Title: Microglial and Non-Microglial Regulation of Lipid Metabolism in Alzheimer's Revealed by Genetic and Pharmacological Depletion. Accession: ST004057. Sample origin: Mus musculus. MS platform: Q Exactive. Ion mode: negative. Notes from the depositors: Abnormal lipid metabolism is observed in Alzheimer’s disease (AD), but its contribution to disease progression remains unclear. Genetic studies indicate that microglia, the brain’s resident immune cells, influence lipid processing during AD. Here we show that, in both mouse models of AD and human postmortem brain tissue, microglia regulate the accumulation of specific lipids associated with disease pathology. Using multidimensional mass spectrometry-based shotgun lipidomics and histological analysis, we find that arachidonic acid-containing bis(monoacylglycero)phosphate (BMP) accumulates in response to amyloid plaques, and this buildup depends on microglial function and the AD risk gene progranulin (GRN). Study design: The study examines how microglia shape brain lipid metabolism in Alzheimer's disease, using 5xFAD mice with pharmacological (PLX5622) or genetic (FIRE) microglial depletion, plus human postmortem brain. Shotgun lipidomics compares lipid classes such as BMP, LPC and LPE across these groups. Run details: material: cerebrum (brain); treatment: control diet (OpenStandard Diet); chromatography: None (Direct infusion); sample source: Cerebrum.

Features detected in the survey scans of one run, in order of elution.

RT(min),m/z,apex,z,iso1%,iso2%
1.39,824.571,1.0e4,-,-,-
1.39,603.403,9.8e3,-,-,-
1.39,784.504,9.3e3,-,-,-
1.40,734.487,8.9e3,-,-,-
1.40,746.485,8.8e3,-,-,-
1.40,863.609,7.7e3,-,-,-
1.40,824.958,1.3e4,-,-,-
1.40,561.308,1.0e4,-,-,-
1.40,607.359,9.9e3,-,-,-
1.40,776.957,9.8e3,-,-,-
1.40,924.934,9.2e3,-,-,-
1.40,984.936,8.6e3,-,-,-
1.40,567.443,8.4e3,-,-,-
1.40,902.931,8.1e3,-,-,-
1.40,797.530,7.4e3,-,-,-
1.40,943.805,6.7e3,-,-,-
1.41,749.993,1.4e4,-,-,-
1.41,674.967,8.5e3,-,-,-
1.41,623.350,7.4e3,-,-,-
1.42,810.539,1.1e4,-,-,-
1.42,714.370,1.0e4,-,-,-
1.42,651.947,7.5e3,-,-,-
1.43,741.940,1.3e4,-,-,-
1.43,883.923,1.0e4,-,-,-
1.43,796.510,9.3e3,-,-,-
1.44,566.951,7.3e3,-,-,-
1.45,759.433,1.3e4,-,-,-
1.46,989.927,6.2e3,-,-,-
1.46,918.945,1.3e4,-,-,-
1.46,822.524,1.2e4,-,-,-
1.46,807.534,1.2e4,-,-,-
1.46,559.295,1.1e4,-,-,-
1.46,736.948,1.1e4,-,-,-
1.46,660.551,1.0e4,-,-,-
1.46,809.515,1.0e4,-,-,-
1.46,741.427,9.9e3,-,-,-
1.46,806.931,9.7e3,-,-,-
1.46,726.959,9.3e3,-,-,-
1.46,786.945,8.8e3,-,-,-
1.46,573.957,8.7e3,-,-,-
1.46,686.950,8.5e3,-,-,-
1.46,974.932,7.1e3,-,-,-
1.47,791.935,9.9e3,-,-,-
1.47,944.939,9.8e3,-,-,-
1.47,906.924,9.4e3,-,-,-
1.47,733.933,8.6e3,-,-,-
1.48,627.451,1.1e4,-,-,-
1.48,793.505,7.5e3,-,-,-
1.49,766.513,1.2e4,-,-,-
1.49,779.576,8.8e3,-,-,-
1.50,796.559,9.1e3,-,-,-
1.50,634.959,8.4e3,-,-,-
1.50,792.526,8.2e3,-,-,-
1.52,741.376,1.1e4,-,-,-
1.52,871.946,1.1e4,-,-,-
1.52,769.500,1.0e4,-,-,-
1.52,584.811,9.0e3,-,-,-
1.53,789.524,1.1e4,-,-,-
1.53,749.492,1.1e4,-,-,-
1.53,860.590,1.0e4,-,-,-
1.53,740.383,1.0e4,-,-,-
1.53,552.191,1.0e4,-,-,-
1.53,623.350,9.2e3,-,-,-
1.53,847.641,8.9e3,-,-,-
1.53,557.963,1.0e4,-,-,-
1.53,741.427,9.6e3,-,-,-
1.53,770.933,7.4e3,-,-,-
1.53,791.936,7.3e3,-,-,-
1.54,723.515,1.3e4,-,-,-
1.54,622.357,1.3e4,-,-,-
1.54,754.572,1.3e4,-,-,-
1.54,803.516,1.3e4,-,-,-
1.54,575.372,1.2e4,-,-,-
1.54,798.482,1.2e4,-,-,-
1.54,865.562,1.1e4,-,-,-
1.54,784.503,1.0e4,-,-,-
1.54,734.488,1.0e4,-,-,-
1.54,683.468,1.0e4,-,-,-
1.54,761.993,9.7e3,-,-,-
1.54,625.318,9.0e3,-,-,-
1.54,743.540,8.4e3,-,-,-
1.54,735.454,8.4e3,-,-,-
1.54,849.638,7.8e3,-,-,-
1.55,646.436,1.3e4,-,-,-
1.55,567.443,1.1e4,-,-,-
1.55,595.271,9.1e3,-,-,-
1.55,751.000,7.7e3,-,-,-
1.56,843.432,1.3e4,-,-,-
1.56,896.979,1.2e4,-,-,-
1.57,833.927,1.1e4,-,-,-
1.57,718.464,9.7e3,-,-,-
1.57,806.544,9.7e3,-,-,-
1.58,692.957,1.3e4,-,-,-
1.58,742.955,1.2e4,-,-,-
1.58,739.507,1.1e4,-,-,-
1.58,918.945,1.0e4,-,-,-
1.58,788.974,9.9e3,-,-,-
1.58,734.939,9.9e3,-,-,-
1.58,942.419,8.2e3,-,-,-
1.58,712.368,8.0e3,-,-,-
1.58,724.483,7.1e3,-,-,-
1.58,993.924,6.9e3,-,-,-
1.59,656.941,9.7e3,-,-,-
1.59,886.939,8.7e3,-,-,-
1.59,958.937,7.5e3,-,-,-
1.59,806.930,7.4e3,-,-,-
1.59,884.943,6.6e3,-,-,-
1.60,836.615,1.1e4,-,-,-
1.60,681.354,9.7e3,-,-,-
1.60,586.494,9.2e3,-,-,-
1.60,789.524,9.1e3,-,-,-
1.60,691.454,8.7e3,-,-,-
1.60,846.637,8.0e3,-,-,-
1.60,669.345,7.8e3,-,-,-
1.60,593.284,1.3e4,-,-,-
1.60,552.271,1.2e4,-,-,-
1.60,773.551,1.1e4,-,-,-
1.60,725.451,1.0e4,-,-,-
1.60,959.420,1.0e4,-,-,-
1.60,618.404,1.0e4,-,-,-
1.60,580.279,9.8e3,-,-,-
1.60,634.958,9.7e3,-,-,-
1.60,652.966,9.1e3,-,-,-
1.60,842.545,8.9e3,-,-,-
1.60,826.954,8.6e3,-,-,-
1.60,558.383,8.2e3,-,-,-
1.61,821.562,1.3e4,-,-,-
1.61,718.957,1.3e4,-,-,-
1.61,552.973,1.0e4,-,-,-
1.61,749.477,9.9e3,-,-,-
1.61,559.377,9.8e3,-,-,-
1.61,741.375,8.5e3,-,-,-
1.62,846.556,1.0e4,-,-,-
1.62,796.444,6.5e3,-,-,-
1.64,647.428,8.9e3,-,-,-
1.65,741.940,1.2e4,-,-,-
1.65,651.384,1.2e4,-,-,-
1.65,892.423,1.0e4,-,-,-
1.65,942.942,8.7e3,-,-,-
1.65,782.486,8.5e3,-,-,-
1.65,662.431,8.4e3,-,-,-
1.65,860.589,8.4e3,-,-,-
1.65,893.535,7.8e3,-,-,-
1.65,761.992,7.8e3,-,-,-
1.65,707.449,7.1e3,-,-,-
1.65,792.527,7.0e3,-,-,-
1.65,989.926,5.4e3,-,-,-
1.66,825.575,6.8e3,-,-,-
1.66,563.333,6.5e3,-,-,-
1.67,847.641,9.0e3,-,-,-
1.67,607.223,6.2e3,-,-,-
1.67,684.956,9.3e3,-,-,-
1.67,832.604,7.3e3,-,-,-
1.67,584.962,7.1e3,-,-,-
1.67,869.563,6.9e3,-,-,-
1.67,762.346,6.3e3,-,-,-
1.67,884.942,6.2e3,-,-,-
1.67,624.298,5.5e3,-,-,-
1.68,918.946,7.2e3,-,-,-
1.68,866.544,6.4e3,-,-,-
1.68,840.952,5.6e3,-,-,-
1.68,993.923,4.8e3,-,-,-
1.69,738.943,7.0e3,-,-,-
1.69,574.974,6.0e3,-,-,-
1.69,952.928,5.8e3,-,-,-
1.70,791.935,7.6e3,-,-,-
1.70,724.964,5.7e3,-,-,-
1.70,627.451,5.6e3,-,-,-
1.70,667.322,4.8e3,-,-,-
1.71,751.000,6.5e3,-,-,-
1.71,858.943,6.2e3,-,-,-
1.71,607.959,5.9e3,-,-,-
1.71,726.960,5.7e3,-,-,-
1.71,653.306,5.4e3,-,-,-
1.71,627.281,4.8e3,-,-,-
1.71,581.965,4.8e3,-,-,-
1.72,659.443,5.6e3,-,-,-
1.72,629.489,4.8e3,-,-,-
1.73,838.536,5.5e3,-,-,-
1.73,712.369,5.5e3,-,-,-
1.74,861.942,6.6e3,-,-,-
1.74,603.320,5.2e3,-,-,-
1.74,796.445,4.7e3,-,-,-
1.74,846.636,6.7e3,-,-,-
1.74,871.947,5.5e3,-,-,-
1.74,862.632,4.4e3,-,-,-
1.75,725.451,4.7e3,-,-,-
1.75,798.551,4.6e3,-,-,-
1.76,774.960,5.0e3,-,-,-
1.76,910.550,4.1e3,-,-,-
1.76,630.957,4.1e3,-,-,-
1.77,843.548,4.3e3,-,-,-
1.78,828.509,4.9e3,-,-,-
1.78,864.647,4.8e3,-,-,-
1.78,844.530,4.5e3,-,-,-
1.79,600.973,3.7e3,-,-,-
1.80,557.946,4.6e3,-,-,-
1.80,608.951,3.9e3,-,-,-
1.81,750.498,4.5e3,-,-,-
1.81,909.588,4.2e3,-,-,-
